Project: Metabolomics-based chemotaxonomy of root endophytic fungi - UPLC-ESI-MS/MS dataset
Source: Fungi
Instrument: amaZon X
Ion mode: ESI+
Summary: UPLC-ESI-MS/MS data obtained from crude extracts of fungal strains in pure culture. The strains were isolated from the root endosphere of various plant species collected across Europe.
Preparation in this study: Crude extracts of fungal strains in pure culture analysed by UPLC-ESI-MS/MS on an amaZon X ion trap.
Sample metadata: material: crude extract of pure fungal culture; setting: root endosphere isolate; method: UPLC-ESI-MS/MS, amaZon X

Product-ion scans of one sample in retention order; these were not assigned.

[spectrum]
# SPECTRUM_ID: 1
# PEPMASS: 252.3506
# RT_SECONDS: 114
peak	mz	Relative intensity
1	164.0154	244
2	176.0177	86
3	178.1733	125
4	206.1194	999
5	207.1373	188
6	226.1081	96
7	232.1659	289
8	233.0331	279
9	233.1861	76
10	233.9304	78

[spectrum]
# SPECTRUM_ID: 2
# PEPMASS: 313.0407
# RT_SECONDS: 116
peak	mz	Relative intensity
1	237.1420	456
2	251.1125	572
3	251.9442	311
4	253.1745	999
5	254.0245	277
6	257.1892	280
7	259.0851	279
8	267.1778	278
9	295.0748	257
10	297.0708	311

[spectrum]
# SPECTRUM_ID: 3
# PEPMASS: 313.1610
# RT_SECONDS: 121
peak	mz	Relative intensity
1	109.0786	809
2	123.1241	999
3	125.0720	558
4	160.1404	419
5	235.2510	532
6	251.1256	953
7	253.1894	750
8	253.9597	586
9	257.1273	871
10	269.9776	415

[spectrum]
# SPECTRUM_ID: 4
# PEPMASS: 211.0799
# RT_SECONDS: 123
peak	mz	Relative intensity
1	151.1156	340
2	163.1437	291
3	167.0956	210
4	175.0847	278
5	181.8653	205
6	182.1528	172
7	190.9285	304
8	191.1681	215
9	191.8267	435
10	192.9810	999

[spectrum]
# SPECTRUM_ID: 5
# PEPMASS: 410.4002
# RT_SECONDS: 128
peak	mz	Relative intensity
1	162.0593	293
2	190.0139	819
3	191.0792	103
4	213.1107	93
5	283.1554	999
6	284.1807	178
7	288.7144	87
8	289.0358	201
9	354.0971	82
10	393.0608	81

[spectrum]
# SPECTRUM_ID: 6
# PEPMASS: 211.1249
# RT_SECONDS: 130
peak	mz	Relative intensity
1	130.9679	313
2	133.9904	287
3	134.9282	284
4	147.1468	195
5	149.0529	192
6	163.0595	354
7	173.0266	338
8	175.1782	242
9	191.1567	661
10	191.9394	999

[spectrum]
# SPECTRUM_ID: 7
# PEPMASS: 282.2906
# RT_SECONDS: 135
peak	mz	Relative intensity
1	149.1316	374
2	163.1456	273
3	165.1971	254
4	181.0863	214
5	245.2673	229
6	247.2523	999
7	248.0812	291
8	263.1242	708
9	264.1714	278
10	265.2526	524

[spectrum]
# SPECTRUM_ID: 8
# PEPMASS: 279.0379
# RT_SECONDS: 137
peak	mz	Relative intensity
1	149.0609	362
2	167.0503	343
3	195.0844	420
4	225.0140	643
5	232.0517	419
6	234.9805	418
7	243.2005	384
8	259.0479	999
9	260.0567	834
10	261.1683	473

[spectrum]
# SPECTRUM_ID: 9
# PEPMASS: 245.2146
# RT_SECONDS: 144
peak	mz	Relative intensity
1	120.0641	826
2	144.0764	318
3	183.1663	366
4	197.1832	392
5	198.1156	731
6	199.0693	453
7	217.1979	999
8	225.0981	331
9	227.0407	403
10	228.0717	520

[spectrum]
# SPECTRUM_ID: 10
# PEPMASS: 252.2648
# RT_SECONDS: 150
peak	mz	Relative intensity
1	159.9825	121
2	164.0773	500
3	178.1284	303
4	189.1730	102
5	206.0358	999
6	207.0302	100
7	211.7729	90
8	232.0872	397
9	232.8999	158
10	233.2441	349

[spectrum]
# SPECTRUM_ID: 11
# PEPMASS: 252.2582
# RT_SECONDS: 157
peak	mz	Relative intensity
1	157.9665	177
2	164.0813	382
3	178.0582	211
4	205.2201	138
5	206.0430	999
6	206.9392	196
7	232.0890	350
8	233.0737	160
9	233.2772	160
10	233.9593	149

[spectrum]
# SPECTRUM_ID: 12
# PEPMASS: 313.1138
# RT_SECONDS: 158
peak	mz	Relative intensity
1	190.9321	329
2	233.0768	407
3	237.0586	310
4	239.2678	404
5	251.1052	363
6	253.1357	999
7	255.1155	300
8	257.0502	412
9	267.0256	316
10	278.0485	306

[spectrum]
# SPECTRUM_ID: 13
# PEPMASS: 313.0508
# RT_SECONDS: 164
peak	mz	Relative intensity
1	237.1765	854
2	238.9919	535
3	251.0964	999
4	253.1553	757
5	253.9514	526
6	257.2729	499
7	273.7424	457
8	292.9425	542
9	294.9156	745
10	309.8553	451

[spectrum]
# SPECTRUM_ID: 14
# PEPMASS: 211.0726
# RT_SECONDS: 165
peak	mz	Relative intensity
1	121.0532	351
2	127.0526	340
3	133.0442	420
4	147.1155	320
5	151.1947	458
6	155.1157	444
7	183.0991	999
8	188.9590	296
9	191.0522	863
10	193.1167	963

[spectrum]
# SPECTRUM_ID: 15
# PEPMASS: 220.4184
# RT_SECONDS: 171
peak	mz	Relative intensity
1	109.0844	191
2	120.0838	72
3	160.0922	181
4	161.1335	263
5	162.0532	198
6	176.0442	85
7	200.9111	128
8	201.1272	217
9	202.0541	999
10	202.9332	132

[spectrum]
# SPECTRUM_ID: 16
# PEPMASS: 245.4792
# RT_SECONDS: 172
peak	mz	Relative intensity
1	120.0517	999
2	133.0901	291
3	161.1781	152
4	185.1161	347
5	202.8657	203
6	217.1326	908
7	225.8033	192
8	226.0172	155
9	226.9835	685
10	229.0298	263

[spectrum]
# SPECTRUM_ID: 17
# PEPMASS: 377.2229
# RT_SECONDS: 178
peak	mz	Relative intensity
1	157.0296	141
2	160.1781	115
3	171.1474	157
4	195.1139	155
5	236.0614	113
6	251.1004	999
7	252.1980	256
8	253.1211	115
9	321.9964	165
10	361.2246	114

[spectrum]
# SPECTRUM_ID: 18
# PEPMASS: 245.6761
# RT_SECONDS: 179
peak	mz	Relative intensity
1	120.0460	879
2	131.0632	403
3	159.0974	302
4	198.9645	279
5	209.0559	388
6	217.1996	999
7	226.9831	623
8	228.0698	330
9	228.9015	830
10	230.0380	293

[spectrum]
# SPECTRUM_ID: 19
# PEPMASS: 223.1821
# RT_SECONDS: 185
peak	mz	Relative intensity
1	145.1096	183
2	151.0950	506
3	163.1593	265
4	164.1100	498
5	173.0794	223
6	176.0576	127
7	177.0795	244
8	179.0605	454
9	191.0847	869
10	205.0887	999

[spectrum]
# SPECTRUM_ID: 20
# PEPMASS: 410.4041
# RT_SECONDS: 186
peak	mz	Relative intensity
1	134.0856	211
2	162.1123	397
3	190.0551	862
4	191.0533	177
5	283.1536	999
6	284.1940	205
7	289.0833	331
8	336.0511	152
9	391.1682	153
10	392.1337	151

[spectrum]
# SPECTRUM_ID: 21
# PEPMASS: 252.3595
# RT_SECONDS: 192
peak	mz	Relative intensity
1	164.0080	197
2	173.0370	106
3	175.0746	133
4	178.0513	126
5	189.1388	129
6	206.0561	999
7	207.0407	122
8	215.0243	201
9	232.1704	249
10	233.0458	704

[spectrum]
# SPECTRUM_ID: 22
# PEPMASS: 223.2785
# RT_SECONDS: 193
peak	mz	Relative intensity
1	121.0572	108
2	145.0955	196
3	151.1103	619
4	161.0786	91
5	164.1518	402
6	173.0874	357
7	177.0780	200
8	191.0758	999
9	204.0447	173
10	205.0706	853

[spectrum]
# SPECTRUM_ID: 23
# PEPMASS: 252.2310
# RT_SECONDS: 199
peak	mz	Relative intensity
1	163.9886	394
2	178.0300	766
3	191.1818	200
4	205.0227	215
5	206.0604	999
6	206.9985	372
7	209.0863	320
8	232.0882	765
9	233.0984	983
10	234.1130	340

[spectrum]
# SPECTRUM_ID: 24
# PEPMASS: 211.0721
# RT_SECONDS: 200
peak	mz	Relative intensity
1	133.0920	448
2	141.0844	470
3	151.0803	926
4	152.0219	358
5	152.9209	729
6	175.0530	602
7	177.0844	324
8	191.0556	374
9	191.9617	402
10	193.1206	999

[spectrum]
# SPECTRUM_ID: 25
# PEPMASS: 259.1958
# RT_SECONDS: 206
peak	mz	Relative intensity
1	187.1207	419
2	188.0477	999
3	197.1146	829
4	212.0189	289
5	223.0092	292
6	224.1492	245
7	230.1213	257
8	240.1058	270
9	241.1133	505
10	245.0218	225

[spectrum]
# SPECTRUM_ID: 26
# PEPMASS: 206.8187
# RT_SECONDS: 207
peak	mz	Relative intensity
1	145.0841	180
2	146.1155	106
3	149.0592	251
4	161.0706	519
5	163.0916	214
6	177.0218	136
7	179.0631	264
8	181.9272	246
9	186.8608	999
10	187.9357	167

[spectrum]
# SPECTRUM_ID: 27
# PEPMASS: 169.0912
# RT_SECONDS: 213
peak	mz	Relative intensity
1	112.1416	94
2	139.1622	778
3	149.1565	999
4	150.1140	150
5	166.8234	41

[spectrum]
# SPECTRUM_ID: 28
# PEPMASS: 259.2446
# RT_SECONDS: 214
peak	mz	Relative intensity
1	137.0785	245
2	143.9488	232
3	196.0950	337
4	197.0985	999
5	197.9866	174
6	220.9302	185
7	239.0399	532
8	240.1421	198
9	241.0384	410
10	250.2409	235

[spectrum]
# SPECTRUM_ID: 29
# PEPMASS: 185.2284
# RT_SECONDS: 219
peak	mz	Relative intensity
1	107.0523	340
2	137.0217	188
3	138.9596	305
4	141.1460	280
5	141.8989	999
6	159.8969	505
7	161.0531	104
8	164.9588	321

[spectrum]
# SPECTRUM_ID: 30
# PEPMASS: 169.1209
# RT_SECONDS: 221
peak	mz	Relative intensity
1	121.0838	118
2	125.9911	182
3	134.8650	93
4	139.0522	999
5	148.8969	412
6	149.1644	114
